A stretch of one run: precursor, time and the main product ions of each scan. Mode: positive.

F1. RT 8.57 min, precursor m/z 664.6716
mz,Height
664.6668,999
647.6664,20
647.6157,13
647.5695,30
647.5196,15
646.6453,549
629.5610,36
628.6610,24
628.6194,64
608.3994,349
607.4001,67
606.6150,15
552.3331,270
551.3292,71
496.2717,233
495.2700,101
440.2088,55
384.1321,11
377.2480,15
339.2962,13
328.0780,12
298.3245,10
280.2954,22
279.2883,95
278.2850,54
266.2804,21
264.2694,13
59.0623,59

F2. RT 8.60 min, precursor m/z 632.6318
mz,Height
632.6333,999
614.6265,195
366.3765,10
349.3434,7
284.2942,19
282.2642,9
281.2664,6
268.2981,17
266.2825,127
264.2563,10
263.2576,21
262.2491,11

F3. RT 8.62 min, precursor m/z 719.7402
mz,Height
719.7377,999
659.6199,43
659.5912,26
632.6454,75
632.6274,87
618.6476,50
618.6238,134
604.5532,33
600.6090,33
441.3010,75
370.3611,19
369.3419,45
340.3093,25
340.2892,41
339.2745,31
283.2755,39
282.2751,48
264.2753,22
184.0803,26
184.0658,23
88.1123,251
59.0618,16

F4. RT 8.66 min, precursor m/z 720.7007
mz,Height
720.7023,999
703.5858,11
703.5504,10
703.4846,10
662.6587,9
644.6364,20
619.6422,13
619.6080,10
605.5557,7
601.6133,12
579.5336,183
369.3529,57
335.2234,8
317.2104,7
184.0834,5
184.0711,8
88.1130,9
59.0633,48

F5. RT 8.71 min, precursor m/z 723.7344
mz,Height
723.7296,999
721.4308,9
706.6011,10
706.4993,82
705.5224,7
688.5998,7
688.5548,9
664.4648,11
664.4470,16
663.4540,364
636.6322,57
618.6179,98
608.5510,9
607.3938,82
600.6187,17
551.3360,58
495.2982,6
495.2725,28
370.3551,107
369.3532,94
355.1817,20
301.2197,10
264.2674,18
250.2547,8
88.1120,179
59.0620,14

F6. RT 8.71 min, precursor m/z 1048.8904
mz,Height
1048.8898,612
658.6098,999
413.2651,105

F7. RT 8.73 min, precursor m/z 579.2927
mz,Height
579.2939,197
301.1417,999

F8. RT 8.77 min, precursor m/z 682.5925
mz,Height
682.6006,999
665.4617,206
664.6622,68
647.5941,14
646.6440,10
609.4003,52
608.3955,11
577.5214,150
553.3356,26
552.3317,10
549.4910,160
521.4575,47
497.2777,20
496.2703,12
495.4389,9
493.4302,15
465.3961,47
439.3791,12
437.3667,53
411.3490,86
409.3331,298
383.3172,164
265.2501,7

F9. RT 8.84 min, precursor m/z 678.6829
mz,Height
678.6844,999
661.7019,15
661.6670,65
661.4508,106
660.6567,534
658.6540,18
643.6420,30
643.5848,15
643.5496,13
642.6463,54
630.6531,17
620.6431,10
618.6088,13
580.5399,116
535.3131,16
379.3293,12
369.3486,13
309.2728,17
294.3064,30
293.3025,58
292.3015,42
291.2323,30
266.2766,18
265.2721,22
264.2680,16
247.2037,15
133.0866,13
59.0633,37

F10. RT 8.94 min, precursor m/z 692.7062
mz,Height
692.7037,999
675.6572,5
675.5936,15
674.6756,5
657.6461,7
657.5835,21
634.6533,22
414.2718,278
413.2683,182
393.3432,6
339.2942,11
302.1445,63
301.1418,90
59.0624,68

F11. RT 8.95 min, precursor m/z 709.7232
mz,Height
707.3667,22
692.5920,44
674.6090,49
651.6489,23
646.6689,21
633.6437,84
604.5204,30
550.4930,999
549.4954,230
522.4545,34
464.3715,32
463.3817,52
438.3888,45
438.3654,65
437.3735,27
437.3559,31
436.3507,182
435.3415,89
412.3554,46
412.3386,25
411.3575,38
410.3434,53
409.3340,30
408.3230,38
407.3203,26
341.2117,80
323.1908,20
59.0624,140

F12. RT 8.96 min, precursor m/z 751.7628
mz,Height
751.7691,999
734.5482,41
711.4034,36
711.3575,54
710.3887,753
709.3855,59
664.6891,24
664.6597,32
664.6420,33
646.6402,91
632.6272,28
628.6534,28
102.1301,55
89.1161,34
88.1130,423

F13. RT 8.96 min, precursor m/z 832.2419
mz,Height
832.2435,999
815.2239,6
773.5234,13
649.5244,13
577.1268,16
503.1125,37
429.0914,37
415.0393,17
400.9856,5
355.0710,194
353.9431,5
341.0217,25
326.9650,5
295.1043,8
281.0531,73
267.0027,14
221.0854,35
207.0347,6
184.0733,8
147.0648,6

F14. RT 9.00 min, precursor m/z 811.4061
mz,Height
811.4041,999
752.5646,26
752.5334,29
751.6331,49
709.3815,319
600.5020,23
185.0767,42
184.0721,423

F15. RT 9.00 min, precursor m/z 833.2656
mz,Height
816.2489,73
774.6080,118
774.5756,127
774.5400,266
774.5142,364
773.6350,152
773.4288,68
650.5750,101
650.5320,198
650.5112,74
649.5364,65
578.1259,117
504.1075,244
503.1241,109
430.0911,241
429.0883,222
416.0396,104
401.9827,61
356.0725,699
355.0682,999
341.0195,106
282.0568,226
281.0534,246
267.9948,76
266.9987,140
221.0821,168
207.0334,84
184.0739,157

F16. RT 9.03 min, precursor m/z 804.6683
mz,Height
787.6229,53
786.6706,24
745.5069,43
745.4747,217
744.6246,28
744.6053,47
686.6501,74
621.4912,244
603.5519,17
601.5164,29
599.4984,46
577.5275,58
575.5308,26
575.5030,182
573.4921,69
547.4814,60
531.4067,24
521.4595,82
495.4420,147
493.4218,158
414.2715,991
413.2683,999
313.2711,18
302.1476,30
301.1451,19
186.0842,16
184.0733,72
88.1127,44

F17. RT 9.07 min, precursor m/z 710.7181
mz,Height
710.7162,316
708.3679,13
693.6495,23
693.6127,13
675.6364,23
549.4846,32
521.4537,204
493.4255,999
467.4123,43
465.3939,125
439.3810,384
437.3653,41
411.3436,109
237.2203,22
183.1725,23
88.1127,38
59.0620,19

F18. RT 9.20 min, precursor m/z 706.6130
mz,Height
706.6083,493
689.7242,47
689.6979,50
689.6237,36
689.5792,18
689.4689,14
688.7086,28
688.6893,27
688.5962,23
680.6269,134
671.6221,14
671.5785,291
665.6447,28
641.6096,26
491.4676,12
385.3435,18
369.3537,999
367.3383,292
303.2372,41
287.2753,14
243.2124,26
241.1983,13
205.1985,19
184.0722,26
179.1749,19
161.1344,36
147.1151,18
145.1010,18

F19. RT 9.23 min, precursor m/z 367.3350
mz,Height
367.3351,999
322.3141,49
280.0948,26
273.2559,14
255.2108,18
241.1926,20
219.2095,13
217.1947,13
213.1672,26
201.1669,14
173.1328,18
163.1484,13
159.1170,53
157.0999,18
149.0263,14
147.1200,31
145.1000,62
133.1009,32
131.0835,29
119.0859,13
117.0689,14
107.0816,15
105.0713,14
95.0845,18
89.1160,340
88.1135,921
81.0698,21
79.0537,13

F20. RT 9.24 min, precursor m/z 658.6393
mz,Height
658.6491,197
640.6308,999
360.3530,148

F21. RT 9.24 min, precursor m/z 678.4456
mz,Height
661.6485,23
660.6676,578
643.6404,999
642.6388,163
641.6320,58
630.6580,11
363.3658,28
362.3619,57
361.3583,55
360.3539,24
310.3120,22
292.3008,152
282.2825,12
280.3010,14
264.2690,52

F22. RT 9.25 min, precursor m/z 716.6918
mz,Height
716.6893,999
714.4100,23
701.6691,9
699.5844,15
698.6776,9
574.4817,20
460.3579,12
356.9758,9
337.2812,21
282.2791,26
184.0745,9
59.0629,141

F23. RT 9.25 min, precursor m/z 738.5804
mz,Height
738.5847,999
721.5849,12
720.6898,17
703.6330,14
703.5767,16
680.6250,227
604.5488,14
579.5139,20
577.5144,49
576.4924,29
551.4951,42
550.4939,15
549.4791,12
523.4630,13
522.4651,14
521.4490,24
493.4135,14
466.3967,17
465.3944,57
464.3838,40
463.3743,12
441.3786,23
440.3795,42
439.3851,15
439.3705,17
438.3655,23
102.1272,14
80.9492,29

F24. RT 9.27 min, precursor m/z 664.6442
mz,Height
664.6501,999
647.6737,10
647.5571,17
646.6540,19
646.6265,11
629.5674,11
629.5430,5
629.5211,14
608.3948,137
607.4058,13
552.3333,101
551.3328,11
496.2676,93
495.2648,34
440.2050,37
439.2181,8
439.2059,17
384.1383,7
377.2420,6
369.3476,43
296.2358,7
295.2244,8
278.2852,6

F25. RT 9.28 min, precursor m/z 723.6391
mz,Height
723.6402,999
721.4415,18
706.6928,35
706.5062,82
688.6459,96
688.6265,43
678.6467,17
674.6357,23
665.6511,11
664.6628,34
663.6789,23
663.4547,759
660.6952,17
660.6604,40
636.6682,219
607.3867,175
551.3327,143
551.3071,16
540.4719,16
495.2613,56
424.3975,61
424.3845,46
423.3809,13
368.3879,17
88.1126,590
59.0627,69

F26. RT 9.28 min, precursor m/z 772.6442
mz,Height
772.6447,999
767.6059,19
755.6439,23
755.6090,9
549.4918,419
527.4042,48
501.3906,156
499.4279,8
499.3976,21
499.3761,53
499.3563,13
473.3821,15
473.3361,26
431.2825,10
313.2629,6
184.0843,9
184.0711,60
161.1386,6
161.1287,13

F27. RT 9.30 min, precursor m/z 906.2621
mz,Height
906.2610,999
903.3767,9
889.2328,20
503.1052,13
429.0890,147
415.0314,6
400.9877,6
369.1276,5
355.0697,100
341.0160,38
295.1035,12
281.0519,32
266.9971,7
221.0839,28
207.0305,7

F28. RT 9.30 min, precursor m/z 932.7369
mz,Height
932.7422,999
929.8235,10
915.7962,10
915.7541,11
915.7026,83
897.7650,7
897.6989,16
879.7296,9
649.5235,5
647.4855,9
633.5038,23
631.5020,26
625.5461,8
625.5091,19
623.5004,153
621.4815,151
613.5090,9
613.4720,18
611.4651,30
605.5504,12
587.4624,11
577.5090,12
339.2883,12
337.2705,12
293.2160,6
203.1757,5
184.0773,6
88.1157,7

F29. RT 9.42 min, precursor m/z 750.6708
mz,Height
750.6639,999
748.2682,11
732.7233,15
577.5143,19
575.5005,30
563.5041,10
561.4816,11
549.4912,147
522.5138,9
521.4559,23
507.4359,20
505.4290,18
494.5011,13
493.4195,26
491.4144,16
479.4133,34
477.3962,68
463.3809,16
453.3929,33
451.3767,26
88.1126,180

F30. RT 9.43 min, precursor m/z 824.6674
mz,Height
824.6666,999
807.6629,23
807.6244,17
806.7700,41
789.7734,13
765.6048,42
765.4980,24
764.5404,17
739.5475,20
603.5383,26
603.5229,15
601.5239,209
577.5395,13
575.4988,15
565.4954,16
551.5098,28
551.4338,13
551.4139,30
529.4197,12
527.4158,51
527.3878,30
525.3926,85
520.5104,125
479.4209,15
339.2925,18
264.2669,43
263.2293,15
184.0713,40

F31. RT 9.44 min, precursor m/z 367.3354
mz,Height
367.3376,124
322.3102,40
280.1047,19
226.9939,11
145.0993,11
89.1161,353
89.0739,12
88.1126,999

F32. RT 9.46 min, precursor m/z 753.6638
mz,Height
753.6572,999
712.3727,22
565.5134,7
552.5147,20
552.4893,20
551.4926,13
521.4643,57
480.4024,6
465.4214,78
362.2778,11
361.2657,11
89.1194,13
88.1113,13
59.0625,87

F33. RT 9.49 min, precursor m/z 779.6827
mz,Height
779.6736,999
762.6597,8
762.6290,17
762.5942,6
744.6201,189
743.4595,19
743.4216,11
732.5872,18
726.6233,18
714.5801,8
573.4941,22
551.5291,5
523.3731,18
489.3293,7
474.3372,29
473.3406,19
462.3102,7
462.2828,6
461.2819,7
253.0445,6
238.0448,5
237.0403,7
222.0488,15
221.0476,18
193.0155,6
116.1436,7
59.0627,36

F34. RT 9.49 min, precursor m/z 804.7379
mz,Height
804.7467,254
786.7384,78
786.6740,67
745.4780,346
744.4750,78
621.5005,214
621.4685,67
599.5020,70
577.5146,90
561.4895,86
548.5135,67
540.5235,74
539.5149,74
531.4146,128
524.5242,101
523.5430,65
523.5176,67
521.5064,72
508.4445,86
505.3896,107
501.6991,158
500.6908,135
414.2729,999
413.2667,754
371.1001,168
355.0702,232
223.0627,59
184.0757,80

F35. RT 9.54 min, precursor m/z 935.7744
mz,Height
918.7292,641
900.7523,104
900.6976,28
875.6262,54
828.6759,46
795.6719,44
650.5201,46
649.5266,55
648.5173,53
636.4716,39
626.5231,517
625.5187,170
624.5068,999
623.5045,506
622.4755,65
621.4929,56
615.4982,34
614.4870,104
613.4884,74
600.5093,87
590.4813,49
588.4772,33
340.2995,59
339.2913,92
337.2776,43
88.1142,36

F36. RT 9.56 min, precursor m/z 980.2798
mz,Height
980.2797,999
963.2527,26
503.1085,106
429.0893,131
415.0353,23
369.1239,9
355.0704,83
341.0189,38
295.1046,14
281.0512,78
221.0837,35
207.0321,10
147.0644,6

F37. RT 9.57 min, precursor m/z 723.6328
mz,Height
723.6329,999
721.3430,11
706.7267,5
688.6432,12
664.4501,16
663.4552,111
607.4008,6
607.3807,25
551.3388,18
495.2805,8
59.0624,34

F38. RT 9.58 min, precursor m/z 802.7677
mz,Height
785.6767,42
785.6472,43
784.7554,999
601.5193,627
579.5248,361
578.5229,284
577.5187,62
575.5016,38
573.4857,74
561.5001,32
547.4695,53
545.4545,64
540.5363,42
531.4363,37
529.4236,118
528.4084,74
522.5297,89
520.5140,38
509.4637,34
507.4472,34
505.4247,169
503.4066,236
502.4988,112
502.3944,80
501.3994,47
481.4238,39
264.2686,143
184.0726,43

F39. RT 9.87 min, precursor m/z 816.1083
mz,Height
799.7069,55
799.6630,55
797.7543,83
797.7244,110
779.7938,218
758.5659,107
599.5370,24
577.5523,70
577.5186,999
575.4878,68
571.4608,117
551.4993,80
549.5105,240
549.4852,46
545.4380,23
543.4407,125
543.4255,45
521.4598,67
517.4318,89
495.4585,108
356.0719,74
205.1661,28
205.1524,42
185.0709,27
184.0724,828
125.0011,22

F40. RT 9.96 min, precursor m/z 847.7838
mz,Height
830.7200,999
812.7126,156
604.5339,80
603.5284,96
602.5145,381
601.5066,378
600.5067,113
578.5109,161
577.5096,160
576.4962,579
575.4949,536
574.4847,787
573.4783,584
572.4746,224
552.4945,533
551.4948,771
550.4872,943
549.4800,612
548.4677,449
547.4677,229
546.4591,107
263.2320,44
262.2242,68
261.2188,54

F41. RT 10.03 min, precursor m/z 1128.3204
mz,Height
1128.3197,999
1124.7158,5
1111.2911,40
651.1432,5
577.1207,13
503.1086,44
429.0894,116
415.0356,9
369.1230,11
355.0714,100
341.0188,21
295.1021,16
281.0509,38
221.0844,29
207.0310,8

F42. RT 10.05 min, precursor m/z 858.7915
mz,Height
856.0200,22
841.7330,460
823.7205,59
601.5209,99
599.5051,715
589.5224,24
587.5051,225
585.4904,153
575.5045,95
573.4901,243
571.4750,21
563.5046,224
561.4891,999
559.4741,197
549.4913,12
535.4704,11
337.2747,17
299.2589,17
263.2361,39
261.2217,25
245.2265,12

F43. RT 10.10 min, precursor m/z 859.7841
mz,Height
857.0120,56
842.7315,824
841.8196,169
824.7189,144
604.5403,70
602.5226,646
601.5189,265
600.5073,754
599.5028,316
590.5193,60
588.5066,196
587.5044,85
586.4887,444
585.4875,169
576.5063,152
575.5038,86
574.4893,345
573.4871,183
572.4745,70
564.5078,815
563.5028,467
562.4915,999
561.4889,519
560.4769,445
559.4732,238
538.4897,54
339.2893,54
261.2209,78

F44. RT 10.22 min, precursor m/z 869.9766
mz,Height
853.7126,125
851.8619,139
811.5960,115
782.5771,999
603.5400,122
601.5071,157
599.5146,290
599.4808,116
597.4915,99
589.6039,144
589.5782,86
588.5986,81
588.5862,167
587.6108,86
581.5558,166
580.5363,171
577.5165,68
575.4784,137
573.5106,119
573.4778,153
572.5833,187
571.4707,113
554.5112,112
553.5097,167
552.5069,273
524.4650,109
265.2748,127
88.1134,99

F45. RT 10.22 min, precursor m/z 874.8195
mz,Height
871.9861,65
857.7521,955
856.7411,35
839.7417,167
605.5411,36
603.5267,239
602.5239,187
601.5109,971
600.5072,830
599.5045,272
579.5256,581
578.5225,560
577.5106,999
576.5065,889
575.4983,741
574.4916,475
573.4888,158
551.4955,33
550.4913,34
340.2922,40
339.2882,41
314.2769,44
313.2735,47
264.2404,35
263.2350,57
262.2248,58
261.2211,69
243.2103,31

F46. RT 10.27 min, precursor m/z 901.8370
mz,Height
898.9225,61
884.7701,999
866.7606,123
630.5438,46
629.5476,41
628.5294,282
627.5265,244
626.5201,103
613.8896,85
606.5458,310
605.5401,351
604.5340,671
603.5262,691
602.5175,828
601.5112,618
600.5056,385
599.4968,136
598.4909,42
597.8647,188
596.8576,45
580.5272,117
579.5217,144
578.5186,247
577.5107,219
576.5032,167
575.5006,53
551.4937,46
340.2896,44

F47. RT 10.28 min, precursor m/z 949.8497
mz,Height
946.7726,48
932.7806,441
914.7705,34
676.5342,71
675.5400,24
652.5381,111
651.5295,56
650.5223,469
649.5190,227
648.5080,79
647.5007,30
628.5392,222
627.5344,106
626.5236,136
625.5164,68
604.5381,999
603.5349,638
602.5214,258
601.5190,144
600.5082,27
340.2917,34
339.2885,73
313.2607,24
312.2400,33
311.2372,60
293.2259,27
269.2234,20
265.2518,29

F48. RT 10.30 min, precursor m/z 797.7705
mz,Height
795.2059,11
580.5359,106
579.5348,33
552.5094,525
551.5029,201
524.4771,999
523.4738,453
496.4448,106
495.4427,52
239.2389,13

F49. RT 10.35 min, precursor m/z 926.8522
mz,Height
923.8481,54
909.7834,903
891.7739,60
653.5416,355
652.5385,252
651.5385,56
629.5421,145
628.5359,122
627.5260,690
626.5245,577
625.5157,255
624.5026,94
605.5429,955
604.5386,999
603.5348,389
602.5231,85
579.5254,264
578.5223,300
577.5146,146
341.3003,51
340.2921,89
339.2887,99
314.2585,56
313.2553,50
288.2401,83
287.2366,96
269.2247,66
203.1785,57

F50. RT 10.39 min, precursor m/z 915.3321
mz,Height
915.3356,999
614.8942,28
613.8938,187
612.8873,453
611.8809,644
610.8745,610
609.8665,81

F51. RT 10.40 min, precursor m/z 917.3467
mz,Height
917.3478,999
914.4185,26
615.8992,10
614.8965,143
613.8923,742
612.8855,953
611.8812,200
610.9300,14
610.8765,12

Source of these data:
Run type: pooled QC
Method: reversed-phase LC-MS positive mode QTOF
Title: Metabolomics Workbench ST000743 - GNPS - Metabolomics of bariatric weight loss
